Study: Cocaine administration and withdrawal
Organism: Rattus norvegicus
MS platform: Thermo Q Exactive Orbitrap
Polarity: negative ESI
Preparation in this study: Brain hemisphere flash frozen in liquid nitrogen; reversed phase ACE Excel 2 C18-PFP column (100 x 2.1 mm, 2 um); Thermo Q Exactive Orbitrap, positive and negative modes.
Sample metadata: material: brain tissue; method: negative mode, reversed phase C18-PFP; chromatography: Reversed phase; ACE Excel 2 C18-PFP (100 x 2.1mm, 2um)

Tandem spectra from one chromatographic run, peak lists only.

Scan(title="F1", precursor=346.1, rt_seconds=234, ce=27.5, peakList={162.0: 999, 300.9: 41, 302.1: 60, 303.0: 30, 322.5: 28, 327.2: 55, 328.5: 25, 329.3: 24})

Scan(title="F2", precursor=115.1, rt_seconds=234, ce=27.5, peakList={70.9: 46, 97.0: 9, 114.9: 999})

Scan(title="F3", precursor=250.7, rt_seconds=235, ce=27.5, peakList={78.9: 190, 97.0: 999, 177.9: 25, 189.0: 65, 205.1: 44, 206.7: 252, 207.4: 20, 218.1: 22, 219.1: 53, 220.2: 28, 223.1: 26, 232.8: 89})

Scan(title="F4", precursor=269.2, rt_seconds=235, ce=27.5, peakList={181.1: 23, 225.1: 999})

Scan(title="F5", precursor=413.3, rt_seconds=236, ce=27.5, peakList={171.8: 89, 259.3: 48, 282.3: 40, 285.3: 43, 286.6: 60, 333.1: 94, 337.9: 360, 341.1: 40, 350.6: 71, 353.1: 35, 355.1: 999, 356.4: 51, 368.2: 221, 369.1: 254, 370.2: 114, 391.0: 117, 393.1: 37, 394.1: 239, 395.2: 380, 396.1: 88, 397.2: 92, 404.1: 39})

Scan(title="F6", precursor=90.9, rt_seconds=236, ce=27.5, peakList={59.0: 60, 71.0: 72, 88.9: 22, 91.0: 999})

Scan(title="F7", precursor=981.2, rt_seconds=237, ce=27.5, peakList={721.6: 315, 722.6: 56, 742.4: 107, 748.2: 54, 750.2: 142, 751.1: 51, 757.1: 999, 758.2: 291, 776.7: 75, 784.7: 184, 785.5: 732, 786.2: 698, 834.2: 101, 843.1: 145, 844.1: 82, 880.8: 218, 881.7: 52, 887.6: 48, 903.2: 116, 962.7: 72, 963.6: 58, 971.5: 118})

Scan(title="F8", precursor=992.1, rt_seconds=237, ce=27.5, peakList={693.3: 90, 732.7: 179, 733.7: 52, 742.5: 51, 754.7: 34, 759.4: 50, 760.9: 123, 761.8: 70, 764.4: 109, 765.5: 50, 768.2: 753, 769.2: 156, 787.4: 33, 795.7: 223, 796.6: 999, 797.7: 236, 845.2: 81, 846.2: 31, 854.1: 247, 855.0: 83, 892.0: 87, 892.7: 53})

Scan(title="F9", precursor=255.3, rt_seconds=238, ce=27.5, peakList={111.0: 56, 142.1: 56, 150.0: 75, 155.1: 45, 179.2: 104, 183.1: 51, 195.0: 221, 201.4: 211, 208.1: 54, 210.1: 327, 211.2: 999, 212.1: 215, 215.1: 59, 219.3: 54, 222.5: 120, 224.0: 51, 226.2: 94, 227.0: 120, 236.7: 653, 238.3: 179, 240.2: 81, 255.4: 494})

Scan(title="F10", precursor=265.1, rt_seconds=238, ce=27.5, peakList={93.0: 87, 108.8: 999, 110.1: 76, 170.9: 53, 177.9: 87, 179.1: 90, 193.1: 32, 207.0: 20, 221.0: 218, 221.8: 28, 225.1: 24, 246.1: 46, 247.1: 67, 265.0: 42})

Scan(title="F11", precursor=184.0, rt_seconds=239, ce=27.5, peakList={69.0: 70, 81.8: 45, 83.2: 36, 89.0: 560, 93.3: 72, 96.8: 86, 101.1: 38, 103.0: 37, 109.1: 224, 111.1: 41, 112.9: 81, 125.1: 98, 137.1: 55, 139.0: 999, 140.0: 199, 140.9: 86, 155.0: 75, 156.0: 36, 162.0: 58, 165.1: 663, 166.0: 224, 167.1: 97})

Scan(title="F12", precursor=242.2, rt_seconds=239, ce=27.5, peakList={181.2: 664, 182.2: 70, 198.1: 32, 225.1: 999, 226.2: 124})

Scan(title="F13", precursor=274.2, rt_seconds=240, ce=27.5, peakList={200.0: 75, 230.1: 999, 231.2: 162})

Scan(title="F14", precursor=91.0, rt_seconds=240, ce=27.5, peakList={59.0: 39, 71.0: 40, 89.0: 18, 90.9: 999})

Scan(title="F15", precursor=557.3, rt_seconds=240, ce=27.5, peakList={377.2: 42, 379.3: 999, 380.4: 179, 395.2: 384, 396.1: 203, 434.0: 34, 439.1: 22, 494.3: 25, 512.2: 54, 513.1: 109, 514.3: 41, 523.2: 73, 525.4: 91, 526.5: 25, 527.2: 51, 530.5: 44, 531.3: 23, 538.1: 98, 539.1: 190, 540.2: 118, 547.1: 43, 547.8: 27})

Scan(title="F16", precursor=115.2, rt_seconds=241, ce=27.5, peakList={70.9: 49, 96.9: 10, 114.9: 999})

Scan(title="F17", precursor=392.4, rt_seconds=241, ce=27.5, peakList={317.2: 999, 318.2: 219, 348.3: 68, 374.3: 155, 375.3: 27})

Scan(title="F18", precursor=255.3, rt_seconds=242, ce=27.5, peakList={74.0: 196, 98.1: 132, 112.8: 146, 126.0: 615, 127.3: 257, 136.0: 95, 167.0: 112, 180.8: 157, 192.1: 156, 195.0: 182, 210.4: 227, 211.1: 692, 212.1: 202, 213.2: 103, 223.1: 97, 226.3: 229, 227.0: 123, 236.3: 501, 237.1: 999, 238.0: 144, 240.2: 256, 255.2: 526})

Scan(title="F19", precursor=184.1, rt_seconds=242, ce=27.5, peakList={57.0: 80, 89.1: 440, 97.1: 89, 101.0: 148, 109.1: 102, 112.9: 200, 119.0: 113, 121.1: 70, 123.0: 77, 125.0: 151, 137.1: 85, 139.0: 999, 140.0: 169, 141.1: 244, 152.0: 77, 153.0: 61, 153.8: 82, 154.9: 75, 164.4: 81, 165.1: 396, 166.1: 46, 167.1: 166})

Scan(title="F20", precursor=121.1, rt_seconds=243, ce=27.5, peakList={77.0: 29, 120.9: 999})

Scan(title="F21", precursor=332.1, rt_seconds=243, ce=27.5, peakList={119.9: 28, 167.0: 45, 211.0: 147, 245.1: 999, 246.1: 27, 287.0: 31, 313.2: 37})

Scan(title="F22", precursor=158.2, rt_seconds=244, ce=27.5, peakList={98.9: 1, 113.0: 1, 158.3: 999})

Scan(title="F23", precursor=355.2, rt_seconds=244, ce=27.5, peakList={193.1: 42, 237.1: 270, 240.1: 39, 267.2: 41, 311.1: 999})

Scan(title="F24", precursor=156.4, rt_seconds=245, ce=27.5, peakList={59.0: 2, 89.0: 1, 111.1: 4, 113.1: 3, 116.9: 3, 135.9: 1, 137.1: 3, 138.1: 2, 139.1: 2, 156.2: 999})

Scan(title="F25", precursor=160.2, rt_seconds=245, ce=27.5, peakList={159.1: 999, 160.1: 147})

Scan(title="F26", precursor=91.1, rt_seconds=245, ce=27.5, peakList={59.0: 36, 70.9: 58, 89.0: 22, 90.9: 999})

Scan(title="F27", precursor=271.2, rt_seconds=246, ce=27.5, peakList={209.2: 835, 210.2: 108, 253.2: 999, 254.2: 116})

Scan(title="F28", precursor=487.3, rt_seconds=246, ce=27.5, peakList={167.0: 68, 167.6: 51, 270.3: 67, 324.0: 21, 325.3: 24, 384.7: 45, 394.1: 69, 398.6: 78, 407.3: 62, 451.8: 97, 456.0: 75, 469.2: 999, 470.3: 107, 471.5: 49})

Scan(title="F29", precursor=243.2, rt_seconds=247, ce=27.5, peakList={78.9: 999, 225.2: 29})

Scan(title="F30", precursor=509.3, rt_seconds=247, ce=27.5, peakList={389.3: 327, 390.4: 86, 447.3: 23, 473.2: 110, 474.3: 41, 491.3: 999, 492.3: 309, 508.9: 26})

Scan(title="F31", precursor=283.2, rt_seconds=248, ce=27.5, peakList={221.2: 999, 222.2: 75, 265.1: 442, 266.2: 53})

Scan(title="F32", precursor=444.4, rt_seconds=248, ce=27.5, peakList={128.0: 29, 146.0: 50, 181.0: 73, 194.2: 39, 225.0: 185, 271.2: 20, 296.2: 25, 305.3: 60, 314.2: 259, 315.3: 108, 319.4: 51, 338.3: 23, 356.3: 29, 382.3: 34, 383.2: 24, 399.3: 56, 400.3: 999, 401.2: 214, 425.1: 60, 426.2: 379, 427.3: 108})

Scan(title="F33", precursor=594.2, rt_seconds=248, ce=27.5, peakList={496.3: 532, 497.3: 165, 514.3: 346, 515.3: 93, 576.2: 999, 577.2: 268})

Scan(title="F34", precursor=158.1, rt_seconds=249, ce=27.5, peakList={70.9: 6, 95.0: 5, 111.9: 24, 113.1: 30, 114.0: 5, 115.0: 6, 121.1: 6, 129.1: 7, 139.1: 26, 140.0: 6, 158.1: 999})

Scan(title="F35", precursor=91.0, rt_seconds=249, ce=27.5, peakList={58.9: 52, 60.0: 2, 71.0: 83, 74.9: 3, 89.1: 43, 90.8: 999})

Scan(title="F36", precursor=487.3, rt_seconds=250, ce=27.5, peakList={198.1: 62, 227.1: 96, 270.1: 87, 298.1: 54, 323.5: 52, 354.0: 78, 355.3: 54, 367.1: 67, 387.2: 44, 405.2: 84, 410.7: 80, 425.4: 109, 442.2: 328, 443.0: 62, 444.3: 999, 452.5: 51, 454.7: 45, 467.9: 99, 469.3: 319, 470.3: 120, 473.1: 60, 487.1: 65})

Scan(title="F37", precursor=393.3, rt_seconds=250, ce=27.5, peakList={313.2: 999, 314.2: 207})

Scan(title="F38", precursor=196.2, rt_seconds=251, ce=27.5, peakList={79.8: 28, 96.8: 999, 99.0: 53, 151.1: 29, 164.9: 20})

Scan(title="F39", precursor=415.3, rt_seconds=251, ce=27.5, peakList={295.1: 52, 327.0: 23, 329.1: 36, 338.0: 77, 339.3: 154, 341.1: 40, 347.1: 23, 352.3: 69, 354.3: 50, 355.1: 274, 356.2: 63, 370.1: 89, 371.2: 999, 372.1: 363, 396.3: 103, 397.2: 109, 398.2: 60})

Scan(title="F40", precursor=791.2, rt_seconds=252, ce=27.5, peakList={760.7: 20, 766.7: 999, 770.6: 54, 776.6: 454})

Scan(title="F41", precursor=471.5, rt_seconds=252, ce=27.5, peakList={321.1: 22, 339.2: 103, 340.3: 32, 352.3: 416, 353.3: 99, 356.3: 257, 357.2: 66, 365.6: 22, 378.5: 31, 381.3: 37, 383.5: 25, 396.3: 999, 397.3: 246, 409.3: 539, 410.4: 98, 414.2: 108, 415.2: 36, 427.4: 461, 428.4: 120, 452.3: 27, 453.3: 528, 454.3: 141})

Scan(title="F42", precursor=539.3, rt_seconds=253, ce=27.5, peakList={313.2: 52, 345.1: 351, 346.2: 107, 377.1: 999, 378.3: 172, 401.2: 61, 419.1: 22, 495.4: 21, 520.0: 26, 521.3: 22, 522.1: 24})

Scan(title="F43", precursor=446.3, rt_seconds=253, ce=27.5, peakList={128.0: 245, 146.1: 83, 255.3: 20, 273.1: 235, 274.2: 59, 316.2: 51, 317.3: 201, 318.3: 27, 383.6: 22, 384.3: 63, 385.2: 21, 401.2: 35, 402.2: 544, 403.4: 164, 427.1: 57, 428.2: 999, 429.2: 271})

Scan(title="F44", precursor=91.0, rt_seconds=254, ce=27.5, peakList={59.0: 57, 70.8: 53, 89.0: 24, 90.9: 999})

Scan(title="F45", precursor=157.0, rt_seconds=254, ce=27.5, peakList={95.1: 7, 96.9: 8, 99.0: 9, 110.8: 12, 111.9: 6, 112.9: 43, 113.9: 6, 127.0: 5, 127.9: 12, 139.0: 53, 157.0: 999})

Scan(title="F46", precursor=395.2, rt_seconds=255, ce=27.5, peakList={217.4: 84, 243.4: 130, 288.2: 127, 290.0: 97, 294.0: 152, 309.1: 212, 313.0: 123, 314.2: 163, 315.1: 176, 324.2: 130, 327.2: 113, 335.1: 180, 350.2: 900, 351.1: 660, 352.0: 92, 363.0: 131, 366.1: 223, 372.1: 80, 373.2: 140, 376.1: 486, 377.1: 999, 378.3: 125})

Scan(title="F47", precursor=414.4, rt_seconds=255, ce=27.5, peakList={277.4: 87, 278.2: 23, 294.1: 58, 295.3: 46, 321.2: 280, 322.3: 33, 334.3: 36, 338.0: 62, 339.2: 876, 340.3: 162, 352.3: 470, 353.3: 72, 355.1: 121, 356.0: 22, 357.3: 103, 358.5: 32, 370.2: 420, 371.3: 88, 378.3: 37, 395.4: 71, 396.4: 999, 397.3: 266})

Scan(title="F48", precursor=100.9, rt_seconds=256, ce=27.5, peakList={56.9: 120, 101.0: 999})

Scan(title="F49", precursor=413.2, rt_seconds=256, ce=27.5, peakList={277.2: 88, 293.1: 37, 294.2: 193, 321.3: 122, 326.2: 43, 338.7: 262, 339.4: 999, 341.0: 63, 352.3: 456, 353.3: 59, 355.1: 235, 357.4: 72, 368.3: 70, 369.4: 52, 370.3: 359, 375.2: 53, 378.3: 53, 381.1: 45, 394.2: 61, 395.2: 314, 396.4: 853, 397.1: 48})

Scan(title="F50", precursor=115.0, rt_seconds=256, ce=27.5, peakList={70.9: 40, 97.0: 13, 114.9: 999})

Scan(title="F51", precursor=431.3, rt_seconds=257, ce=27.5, peakList={160.0: 999, 161.0: 228, 162.1: 39, 244.0: 66, 287.3: 36, 288.2: 78, 304.0: 291, 305.3: 101, 324.2: 33, 325.1: 40, 354.0: 31, 362.4: 50, 386.2: 74, 387.2: 97, 388.0: 57, 391.2: 132, 398.1: 39, 401.9: 25, 411.9: 94, 413.4: 58, 414.3: 45, 415.3: 47})

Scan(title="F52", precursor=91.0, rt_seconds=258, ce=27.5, peakList={59.0: 35, 70.8: 46, 89.0: 29, 90.9: 999})

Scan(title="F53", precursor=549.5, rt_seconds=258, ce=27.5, peakList={233.1: 43, 415.4: 26, 463.4: 999, 464.5: 272, 487.4: 670, 488.5: 201, 506.3: 25, 531.4: 475, 532.4: 132})

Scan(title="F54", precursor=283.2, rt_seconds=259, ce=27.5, peakList={130.9: 49, 195.2: 21, 219.9: 21, 239.2: 999, 264.1: 30, 265.1: 20})

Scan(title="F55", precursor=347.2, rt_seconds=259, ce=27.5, peakList={285.1: 26, 301.2: 999, 302.2: 209, 329.3: 46})

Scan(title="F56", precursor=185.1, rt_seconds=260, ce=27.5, peakList={83.0: 24, 89.0: 164, 92.1: 24, 96.9: 40, 108.7: 60, 114.9: 155, 121.9: 21, 122.9: 31, 124.3: 54, 127.1: 40, 140.0: 214, 140.9: 492, 146.0: 24, 151.9: 28, 152.9: 72, 156.2: 33, 166.8: 999, 170.2: 32, 185.1: 569})

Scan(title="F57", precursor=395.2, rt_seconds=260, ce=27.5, peakList={188.1: 119, 228.8: 238, 231.0: 210, 245.2: 160, 252.2: 158, 266.8: 109, 287.7: 191, 303.2: 120, 314.1: 165, 323.3: 173, 349.7: 307, 350.4: 383, 351.0: 999, 357.9: 116, 365.0: 192, 372.3: 262, 374.9: 120, 376.0: 901, 377.2: 803, 378.2: 347, 382.8: 196, 395.1: 254})

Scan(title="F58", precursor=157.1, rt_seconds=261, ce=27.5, peakList={58.9: 5, 111.1: 5, 112.3: 11, 112.9: 55, 126.0: 8, 129.0: 10, 138.1: 8, 139.0: 33, 157.1: 999})

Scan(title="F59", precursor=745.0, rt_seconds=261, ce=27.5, peakList={669.0: 23, 697.1: 48, 699.9: 54, 703.6: 60, 709.6: 51, 710.4: 21, 735.1: 999})

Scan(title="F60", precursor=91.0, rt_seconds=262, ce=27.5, peakList={59.0: 43, 70.9: 49, 75.1: 5, 88.9: 12, 90.9: 999})
